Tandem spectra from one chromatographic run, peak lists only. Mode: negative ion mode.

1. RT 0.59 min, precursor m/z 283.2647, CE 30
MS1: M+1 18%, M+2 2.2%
low abundance (below 10%) at m/z 265.2517.
abundant (above 30% of base peak) at m/z 283.2648.

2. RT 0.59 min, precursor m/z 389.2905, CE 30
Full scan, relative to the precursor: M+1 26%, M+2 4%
abundant (above 30% of base peak) at m/z 59.0156.

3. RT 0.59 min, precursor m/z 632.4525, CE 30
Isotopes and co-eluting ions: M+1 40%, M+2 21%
low abundance (below 10%) at m/z 376.2166.
abundant (above 30% of base peak) at m/z 632.4568.

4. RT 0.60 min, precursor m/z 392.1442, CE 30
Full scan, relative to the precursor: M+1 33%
low abundance (below 10%) at m/z 59.0141 98.0614.
less abundant (10-30%) at m/z 61.9885.
abundant (above 30% of base peak) at m/z 142.0509.

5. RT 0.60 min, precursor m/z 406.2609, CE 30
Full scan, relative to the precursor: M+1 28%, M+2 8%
low abundance (below 10%) at m/z 404.9798.
abundant (above 30% of base peak) at m/z 406.2627.

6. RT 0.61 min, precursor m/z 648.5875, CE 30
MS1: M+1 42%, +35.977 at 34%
low abundance (below 10%) at m/z 322.2730 540.4675 600.5707.
abundant (above 30% of base peak) at m/z 588.4995 648.5918.

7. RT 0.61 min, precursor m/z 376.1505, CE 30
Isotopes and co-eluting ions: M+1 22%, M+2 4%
low abundance (below 10%) at m/z 161.0718.
abundant (above 30% of base peak) at m/z 126.0567.

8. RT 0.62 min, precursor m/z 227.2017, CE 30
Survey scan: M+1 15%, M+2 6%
low abundance (below 10%) at m/z 71.0178 209.1901 209.2082.
abundant (above 30% of base peak) at m/z 227.2039.

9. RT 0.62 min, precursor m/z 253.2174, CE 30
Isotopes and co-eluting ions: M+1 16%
abundant (above 30% of base peak) at m/z 253.2170.

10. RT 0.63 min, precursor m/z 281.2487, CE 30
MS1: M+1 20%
low abundance (below 10%) at m/z 255.2324.
abundant (above 30% of base peak) at m/z 281.2484.

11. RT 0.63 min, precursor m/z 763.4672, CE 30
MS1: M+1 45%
abundant (above 30% of base peak) at m/z 763.4694.

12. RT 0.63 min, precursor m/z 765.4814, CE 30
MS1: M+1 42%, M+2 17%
low abundance (below 10%) at m/z 763.4676.
abundant (above 30% of base peak) at m/z 765.4813.

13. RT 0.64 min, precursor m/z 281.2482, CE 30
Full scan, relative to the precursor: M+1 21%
abundant (above 30% of base peak) at m/z 281.2483.

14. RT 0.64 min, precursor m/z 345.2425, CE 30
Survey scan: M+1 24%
less abundant (10-30%) at m/z 59.0138 137.0979 153.1284 197.1189 207.1357 283.2458 327.2311.
abundant (above 30% of base peak) at m/z 163.1481 301.2538 345.2466.

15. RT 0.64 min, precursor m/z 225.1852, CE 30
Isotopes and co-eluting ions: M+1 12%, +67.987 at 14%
low abundance (below 10%) at m/z 59.0216 149.0145.
less abundant (10-30%) at m/z 59.0162 118.9925.
abundant (above 30% of base peak) at m/z 225.1877.

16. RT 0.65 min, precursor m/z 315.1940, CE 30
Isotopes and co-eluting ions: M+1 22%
low abundance (below 10%) at m/z 59.0140 83.0502 109.0656 121.1047 137.0991 161.1338 216.1476 253.2111 271.2117.
abundant (above 30% of base peak) at m/z 255.2311.

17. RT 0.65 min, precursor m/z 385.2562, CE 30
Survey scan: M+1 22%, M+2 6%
less abundant (10-30%) at m/z 59.0152 139.1119 213.1517 253.1774 303.2318.
abundant (above 30% of base peak) at m/z 221.1556 265.1413 293.2083 297.1734 349.2673.

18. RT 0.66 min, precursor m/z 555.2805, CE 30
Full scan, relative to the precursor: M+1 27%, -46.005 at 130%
low abundance (below 10%) at m/z 225.0096.
abundant (above 30% of base peak) at m/z 555.2806.

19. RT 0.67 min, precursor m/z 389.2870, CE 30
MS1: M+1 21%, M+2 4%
abundant (above 30% of base peak) at m/z 59.0145.

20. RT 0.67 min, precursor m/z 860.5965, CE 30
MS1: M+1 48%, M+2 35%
low abundance (below 10%) at m/z 739.5140 750.5420 772.5106 808.6367 828.5709 828.5925 852.6080.
less abundant (10-30%) at m/z 778.5808 786.5787.
abundant (above 30% of base peak) at m/z 860.6027.

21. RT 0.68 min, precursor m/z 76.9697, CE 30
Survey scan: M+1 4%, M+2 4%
abundant (above 30% of base peak) at m/z 59.9687 76.9703.

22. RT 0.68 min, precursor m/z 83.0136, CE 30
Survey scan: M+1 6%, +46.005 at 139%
abundant (above 30% of base peak) at m/z 55.0213.

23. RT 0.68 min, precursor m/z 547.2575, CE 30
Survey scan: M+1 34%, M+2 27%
low abundance (below 10%) at m/z 249.1826 250.4091.
less abundant (10-30%) at m/z 253.0871.
abundant (above 30% of base peak) at m/z 251.2010.

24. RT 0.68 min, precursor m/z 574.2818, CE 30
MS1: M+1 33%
low abundance (below 10%) at m/z 235.0802 277.2112 322.2715.
less abundant (10-30%) at m/z 278.2184.
abundant (above 30% of base peak) at m/z 61.9888.

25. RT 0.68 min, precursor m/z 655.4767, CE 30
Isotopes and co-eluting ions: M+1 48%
low abundance (below 10%) at m/z 140.0117 275.1980 397.1490.
abundant (above 30% of base peak) at m/z 655.4809.

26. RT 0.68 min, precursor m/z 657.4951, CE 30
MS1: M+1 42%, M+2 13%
low abundance (below 10%) at m/z 140.0110.
abundant (above 30% of base peak) at m/z 657.4974.

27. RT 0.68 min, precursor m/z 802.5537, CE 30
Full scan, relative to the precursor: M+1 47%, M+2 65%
low abundance (below 10%) at m/z 303.2321 671.5122 681.4938 726.5450 740.5723.
less abundant (10-30%) at m/z 750.5490 784.5524.
abundant (above 30% of base peak) at m/z 728.5551 752.5547 802.5588.

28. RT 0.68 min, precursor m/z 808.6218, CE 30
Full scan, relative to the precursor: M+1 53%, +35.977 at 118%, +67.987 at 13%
low abundance (below 10%) at m/z 119.0329 628.5544 646.5627 728.5709 748.5471 752.5627 758.6075 764.5326 802.5645.
abundant (above 30% of base peak) at m/z 808.6288.

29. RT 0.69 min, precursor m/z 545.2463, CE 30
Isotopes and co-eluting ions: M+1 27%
low abundance (below 10%) at m/z 253.0807 291.1917.
less abundant (10-30%) at m/z 253.0949.
abundant (above 30% of base peak) at m/z 249.1873.

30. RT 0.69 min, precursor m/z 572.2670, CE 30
low abundance (below 10%) at m/z 231.2031 232.2112 282.2705.
less abundant (10-30%) at m/z 253.0900 254.0926.
abundant (above 30% of base peak) at m/z 61.9884 275.1977 276.2030.

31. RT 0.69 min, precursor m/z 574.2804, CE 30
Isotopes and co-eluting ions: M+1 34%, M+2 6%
low abundance (below 10%) at m/z 253.0899 275.1999 276.1972 276.2121 277.2180 278.2107 278.2216 322.2816.
less abundant (10-30%) at m/z 277.2048.
abundant (above 30% of base peak) at m/z 61.9887.

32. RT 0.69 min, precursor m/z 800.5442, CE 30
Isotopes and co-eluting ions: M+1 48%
low abundance (below 10%) at m/z 277.2101 301.2127 679.4608 725.5273 738.5273 740.5077 744.4877.
less abundant (10-30%) at m/z 800.5447.
abundant (above 30% of base peak) at m/z 726.5430 750.5432.

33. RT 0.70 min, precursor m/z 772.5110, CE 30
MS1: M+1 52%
low abundance (below 10%) at m/z 293.1686 325.2024 464.3064 712.5187 712.5390 736.5378 770.0700.
abundant (above 30% of base peak) at m/z 772.5144.

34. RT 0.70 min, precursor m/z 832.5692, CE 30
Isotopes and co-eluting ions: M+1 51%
low abundance (below 10%) at m/z 363.2549 711.5197 744.4799 758.5582 758.5956 780.5912 782.5757 810.6439.
less abundant (10-30%) at m/z 800.5481.
abundant (above 30% of base peak) at m/z 832.5719.

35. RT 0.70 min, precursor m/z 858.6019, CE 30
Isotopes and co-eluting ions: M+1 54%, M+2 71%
low abundance (below 10%) at m/z 255.2327 737.5492 739.5144 770.5081 781.5809 796.6187 826.5556.
less abundant (10-30%) at m/z 327.2277.
abundant (above 30% of base peak) at m/z 784.5712 858.5946.

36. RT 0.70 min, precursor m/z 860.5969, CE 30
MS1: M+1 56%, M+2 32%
low abundance (below 10%) at m/z 327.2351 739.5281 750.5388 772.5015 772.5206 828.5400 858.6060.
less abundant (10-30%) at m/z 786.5740 828.5742.
abundant (above 30% of base peak) at m/z 860.6033.

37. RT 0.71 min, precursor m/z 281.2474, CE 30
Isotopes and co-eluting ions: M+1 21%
low abundance (below 10%) at m/z 42.0003.
abundant (above 30% of base peak) at m/z 281.2467.

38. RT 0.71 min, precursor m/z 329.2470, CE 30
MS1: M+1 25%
low abundance (below 10%) at m/z 71.0132 121.1013 177.1599 273.1840 283.2413 285.2564.
less abundant (10-30%) at m/z 59.0133 231.2121 255.2322.
abundant (above 30% of base peak) at m/z 329.2516.

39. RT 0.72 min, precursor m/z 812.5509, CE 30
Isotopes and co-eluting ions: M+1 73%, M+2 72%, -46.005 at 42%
low abundance (below 10%) at m/z 255.2393 275.2041 303.2292 738.5963 751.5299 751.5496 751.5718.
abundant (above 30% of base peak) at m/z 738.5100 752.5513.

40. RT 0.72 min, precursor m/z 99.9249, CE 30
abundant (above 30% of base peak) at m/z 41.9991 99.9263.

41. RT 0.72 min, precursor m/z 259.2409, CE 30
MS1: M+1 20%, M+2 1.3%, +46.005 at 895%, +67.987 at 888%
abundant (above 30% of base peak) at m/z 59.0141 61.9877 65.9953 138.9700.

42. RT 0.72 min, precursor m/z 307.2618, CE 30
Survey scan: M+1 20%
low abundance (below 10%) at m/z 59.0146.
abundant (above 30% of base peak) at m/z 307.2613.

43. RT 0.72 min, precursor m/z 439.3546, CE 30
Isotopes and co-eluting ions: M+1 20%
low abundance (below 10%) at m/z 59.0162 96.9619 277.2226 301.2250 307.2673 347.2549 395.3695.
less abundant (10-30%) at m/z 126.0568 253.2160.
abundant (above 30% of base peak) at m/z 439.3562.

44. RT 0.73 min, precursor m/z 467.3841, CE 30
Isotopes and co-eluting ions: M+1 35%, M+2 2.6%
low abundance (below 10%) at m/z 255.2381 281.2406 305.2472 347.2910 439.3561.
abundant (above 30% of base peak) at m/z 467.3866.

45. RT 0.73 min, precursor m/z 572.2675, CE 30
low abundance (below 10%) at m/z 59.0137 231.2051 232.2086 252.3001 254.0925 467.3722.
less abundant (10-30%) at m/z 253.0926.
abundant (above 30% of base peak) at m/z 61.9885 275.2007 276.2030.

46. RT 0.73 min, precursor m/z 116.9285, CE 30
low abundance (below 10%) at m/z 116.9305.
abundant (above 30% of base peak) at m/z 99.9267.

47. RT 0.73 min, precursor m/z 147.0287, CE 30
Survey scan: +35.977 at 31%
low abundance (below 10%) at m/z 57.9741 59.0141.
less abundant (10-30%) at m/z 44.9983.
abundant (above 30% of base peak) at m/z 61.9884.

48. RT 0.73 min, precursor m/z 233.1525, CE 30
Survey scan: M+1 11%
low abundance (below 10%) at m/z 61.9899 71.0149 72.9943 73.9973 81.0347 83.0474 154.9438.
less abundant (10-30%) at m/z 59.0121.
abundant (above 30% of base peak) at m/z 233.1511.

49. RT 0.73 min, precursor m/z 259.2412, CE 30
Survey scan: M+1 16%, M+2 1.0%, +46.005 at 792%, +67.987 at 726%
abundant (above 30% of base peak) at m/z 59.0130.

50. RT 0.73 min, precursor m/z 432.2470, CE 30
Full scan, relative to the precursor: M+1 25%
low abundance (below 10%) at m/z 59.0125 78.9573 135.9755 192.0081 239.2705 409.2979.
less abundant (10-30%) at m/z 239.2368.
abundant (above 30% of base peak) at m/z 375.2258 432.2459.

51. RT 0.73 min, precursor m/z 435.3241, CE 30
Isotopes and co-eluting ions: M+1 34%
abundant (above 30% of base peak) at m/z 255.2386 305.2460 375.2301 391.3340.

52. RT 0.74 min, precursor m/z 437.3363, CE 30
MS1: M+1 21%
low abundance (below 10%) at m/z 59.0173 255.2307 319.2379.
less abundant (10-30%) at m/z 275.1905 393.3547.
abundant (above 30% of base peak) at m/z 437.3408.

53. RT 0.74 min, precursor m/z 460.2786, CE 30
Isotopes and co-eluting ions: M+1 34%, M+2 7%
low abundance (below 10%) at m/z 61.9897 72.9927 78.9569 192.0088 265.2464 267.2812 401.9849.
less abundant (10-30%) at m/z 267.2636.
abundant (above 30% of base peak) at m/z 403.2553 460.2811.

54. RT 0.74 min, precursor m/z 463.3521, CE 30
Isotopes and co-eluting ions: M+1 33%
low abundance (below 10%) at m/z 255.2341 331.2701 385.3015 419.3464 460.2595.
less abundant (10-30%) at m/z 257.2187 277.2109 301.2031.
abundant (above 30% of base peak) at m/z 227.2020 463.3554.

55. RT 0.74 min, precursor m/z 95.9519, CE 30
low abundance (below 10%) at m/z 60.9680.
less abundant (10-30%) at m/z 77.9701 95.9531.
abundant (above 30% of base peak) at m/z 79.9586.

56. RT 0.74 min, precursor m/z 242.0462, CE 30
low abundance (below 10%) at m/z 45.9983 59.0135 65.0019 79.9589.
abundant (above 30% of base peak) at m/z 61.9896.

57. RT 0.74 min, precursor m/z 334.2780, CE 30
less abundant (10-30%) at m/z 59.0173.
abundant (above 30% of base peak) at m/z 61.9901 270.0998.

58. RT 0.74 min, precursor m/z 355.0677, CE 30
less abundant (10-30%) at m/z 112.0388 169.0369 239.0514 240.0243 254.0663 310.0623 337.0624.
abundant (above 30% of base peak) at m/z 240.0432 310.0457 319.2258.

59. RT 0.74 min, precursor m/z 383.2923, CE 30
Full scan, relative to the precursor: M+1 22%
low abundance (below 10%) at m/z 60.9940.
less abundant (10-30%) at m/z 59.0145 61.9877 279.2336 365.2881.
abundant (above 30% of base peak) at m/z 78.9188 347.2541.

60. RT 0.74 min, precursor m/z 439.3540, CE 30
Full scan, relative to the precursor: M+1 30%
low abundance (below 10%) at m/z 126.0544 126.0650 257.2344 301.2116 347.2501 347.2621 361.3068 432.2521.
less abundant (10-30%) at m/z 253.2153.
abundant (above 30% of base peak) at m/z 439.3565.

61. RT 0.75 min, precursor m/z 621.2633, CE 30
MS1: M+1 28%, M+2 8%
low abundance (below 10%) at m/z 390.2063 513.2207 513.2424 513.2636 559.2224.
abundant (above 30% of base peak) at m/z 577.2408.

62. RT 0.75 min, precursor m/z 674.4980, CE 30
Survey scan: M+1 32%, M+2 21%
low abundance (below 10%) at m/z 276.1982 397.1316.
abundant (above 30% of base peak) at m/z 674.5001.

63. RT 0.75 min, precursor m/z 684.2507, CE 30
low abundance (below 10%) at m/z 59.0168 61.9921 674.5055 682.3054.
less abundant (10-30%) at m/z 621.2671.
abundant (above 30% of base peak) at m/z 577.2466.

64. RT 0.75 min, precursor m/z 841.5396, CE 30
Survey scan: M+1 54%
low abundance (below 10%) at m/z 301.2201 329.2451 791.5554.
less abundant (10-30%) at m/z 253.0928 273.1842 780.5856 781.5942 841.5458.
abundant (above 30% of base peak) at m/z 331.2592 767.5427.

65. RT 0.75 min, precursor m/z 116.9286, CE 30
low abundance (below 10%) at m/z 116.9301.
abundant (above 30% of base peak) at m/z 99.9270.

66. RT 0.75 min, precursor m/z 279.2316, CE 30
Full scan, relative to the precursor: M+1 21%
low abundance (below 10%) at m/z 72.9939 96.9612 141.0196 253.2214 261.2255.
abundant (above 30% of base peak) at m/z 279.2293.

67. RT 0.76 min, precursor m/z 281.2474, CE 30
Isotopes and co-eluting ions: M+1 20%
low abundance (below 10%) at m/z 209.0112.
abundant (above 30% of base peak) at m/z 281.2473.

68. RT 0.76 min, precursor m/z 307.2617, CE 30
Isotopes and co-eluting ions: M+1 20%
low abundance (below 10%) at m/z 59.0124 83.0538 301.2164.
abundant (above 30% of base peak) at m/z 307.2646.

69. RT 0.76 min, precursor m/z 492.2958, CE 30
low abundance (below 10%) at m/z 143.0346 255.2324 256.2236 303.2289 332.2707.
abundant (above 30% of base peak) at m/z 492.3014.

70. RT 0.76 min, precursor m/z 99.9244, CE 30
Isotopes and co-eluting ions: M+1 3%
abundant (above 30% of base peak) at m/z 42.0000 83.9347.

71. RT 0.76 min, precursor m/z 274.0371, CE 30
low abundance (below 10%) at m/z 96.9993 108.0196 117.0018 122.0643 124.0178 134.0380 148.0432 152.0146.
less abundant (10-30%) at m/z 123.0446.
abundant (above 30% of base peak) at m/z 150.0557.

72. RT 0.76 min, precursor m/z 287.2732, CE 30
less abundant (10-30%) at m/z 72.9738 141.9978 175.0063 207.0451 227.2008.
abundant (above 30% of base peak) at m/z 80.9170 96.9601 98.9543 105.0001 131.0159.

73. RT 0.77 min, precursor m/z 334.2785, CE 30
low abundance (below 10%) at m/z 59.0135 61.9871 78.9192 272.2071 287.2882.
abundant (above 30% of base peak) at m/z 331.2633 334.2820.

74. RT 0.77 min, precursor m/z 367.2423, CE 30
less abundant (10-30%) at m/z 337.3084.
abundant (above 30% of base peak) at m/z 61.9878 305.2382 307.2695.

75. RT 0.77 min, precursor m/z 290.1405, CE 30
low abundance (below 10%) at m/z 59.0152 61.9885 78.9189 80.9217 94.9741 228.2094.
less abundant (10-30%) at m/z 79.9580.
abundant (above 30% of base peak) at m/z 290.1403.

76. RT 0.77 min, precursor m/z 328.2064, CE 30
less abundant (10-30%) at m/z 129.0206 183.0154.
abundant (above 30% of base peak) at m/z 59.0156 61.9896 80.9197 124.0125 282.2514.

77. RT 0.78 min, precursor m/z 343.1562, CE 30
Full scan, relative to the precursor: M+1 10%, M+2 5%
low abundance (below 10%) at m/z 183.0102 184.0223 281.2431 283.2594.
abundant (above 30% of base peak) at m/z 343.1582.

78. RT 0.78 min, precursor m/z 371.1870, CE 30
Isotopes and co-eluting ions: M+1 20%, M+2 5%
low abundance (below 10%) at m/z 183.0055 253.2150 343.1546.
abundant (above 30% of base peak) at m/z 371.1888.

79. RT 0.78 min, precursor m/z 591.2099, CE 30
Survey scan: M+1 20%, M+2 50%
low abundance (below 10%) at m/z 72.9897 265.1469 303.2291 371.1885.
abundant (above 30% of base peak) at m/z 78.9186 80.9154.

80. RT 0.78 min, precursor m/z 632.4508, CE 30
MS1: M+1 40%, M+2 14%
abundant (above 30% of base peak) at m/z 632.4562.

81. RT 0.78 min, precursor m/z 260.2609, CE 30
abundant (above 30% of base peak) at m/z 59.0141.

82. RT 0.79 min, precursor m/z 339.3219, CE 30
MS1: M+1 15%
less abundant (10-30%) at m/z 71.0131 80.9163.
abundant (above 30% of base peak) at m/z 279.2160 279.2406 303.2352.

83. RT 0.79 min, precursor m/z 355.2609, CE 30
low abundance (below 10%) at m/z 84.0434 198.0051.
less abundant (10-30%) at m/z 78.9158 169.0305 239.0549 256.0363 337.0628.
abundant (above 30% of base peak) at m/z 112.0386 240.0426 310.0472.

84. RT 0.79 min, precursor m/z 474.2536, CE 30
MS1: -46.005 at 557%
low abundance (below 10%) at m/z 44.9982 78.9208 80.9176 135.9824 140.0324 153.0023 192.0069 282.2601 417.2360.
abundant (above 30% of base peak) at m/z 281.2475.

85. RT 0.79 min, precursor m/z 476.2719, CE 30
low abundance (below 10%) at m/z 152.9932 192.0054 419.2543.
less abundant (10-30%) at m/z 476.2779.
abundant (above 30% of base peak) at m/z 283.2628.

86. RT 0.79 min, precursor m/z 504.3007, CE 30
low abundance (below 10%) at m/z 61.9910 80.9154 332.2656.
less abundant (10-30%) at m/z 283.2696.
abundant (above 30% of base peak) at m/z 303.2292 311.2903.

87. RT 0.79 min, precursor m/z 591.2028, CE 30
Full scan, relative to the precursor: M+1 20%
abundant (above 30% of base peak) at m/z 78.9190 80.9166.

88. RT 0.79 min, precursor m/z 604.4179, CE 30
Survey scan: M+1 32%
low abundance (below 10%) at m/z 348.1880.
abundant (above 30% of base peak) at m/z 604.4241.

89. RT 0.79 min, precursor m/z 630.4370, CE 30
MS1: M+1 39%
low abundance (below 10%) at m/z 124.0063 301.2163 302.2195 303.2363 304.2340 328.2211 348.1727 604.4301 628.4375.
abundant (above 30% of base peak) at m/z 630.4460.

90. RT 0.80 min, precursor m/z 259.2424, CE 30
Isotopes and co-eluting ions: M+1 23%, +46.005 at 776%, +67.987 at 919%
low abundance (below 10%) at m/z 80.9217.
abundant (above 30% of base peak) at m/z 78.9194.

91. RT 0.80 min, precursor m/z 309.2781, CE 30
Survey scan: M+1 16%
low abundance (below 10%) at m/z 309.1714 309.3386.
abundant (above 30% of base peak) at m/z 309.2813.

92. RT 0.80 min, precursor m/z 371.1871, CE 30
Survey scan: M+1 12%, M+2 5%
low abundance (below 10%) at m/z 183.0123 253.2168 281.1128 357.1707.
abundant (above 30% of base peak) at m/z 371.1904.

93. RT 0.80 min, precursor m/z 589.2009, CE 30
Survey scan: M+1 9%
low abundance (below 10%) at m/z 253.2115 265.1458 307.2733.
abundant (above 30% of base peak) at m/z 78.9195.

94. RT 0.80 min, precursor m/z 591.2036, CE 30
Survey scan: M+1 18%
low abundance (below 10%) at m/z 303.2231.
abundant (above 30% of base peak) at m/z 78.9191 80.9173.

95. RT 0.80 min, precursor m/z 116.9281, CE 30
low abundance (below 10%) at m/z 116.9304.
abundant (above 30% of base peak) at m/z 99.9266.

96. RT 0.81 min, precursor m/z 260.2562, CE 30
low abundance (below 10%) at m/z 59.0141.
abundant (above 30% of base peak) at m/z 78.9179 124.0344.

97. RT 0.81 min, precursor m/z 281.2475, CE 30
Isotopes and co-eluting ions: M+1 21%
low abundance (below 10%) at m/z 80.9183.
abundant (above 30% of base peak) at m/z 281.2477.

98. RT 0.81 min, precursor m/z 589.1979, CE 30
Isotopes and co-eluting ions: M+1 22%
low abundance (below 10%) at m/z 307.2610.
abundant (above 30% of base peak) at m/z 78.9183.

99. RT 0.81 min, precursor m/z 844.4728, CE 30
low abundance (below 10%) at m/z 78.9206 301.2210 748.5079 750.6552 794.5776 844.4711.
abundant (above 30% of base peak) at m/z 750.5433.

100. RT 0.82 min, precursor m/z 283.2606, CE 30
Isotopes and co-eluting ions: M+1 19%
low abundance (below 10%) at m/z 78.9203 80.9155 279.2382.
abundant (above 30% of base peak) at m/z 283.2633.

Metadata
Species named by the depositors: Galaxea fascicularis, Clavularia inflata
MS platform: ABI Sciex 6600 TripleTOF
Sample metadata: treatment: control (27 °C); method: HILIC, negative mode; material: whole coral holobiont; time: 72 h; chromatography: HILIC; ACQUITY UPLC BEH Amide (100 x 2.1mm,1.7um)
Title: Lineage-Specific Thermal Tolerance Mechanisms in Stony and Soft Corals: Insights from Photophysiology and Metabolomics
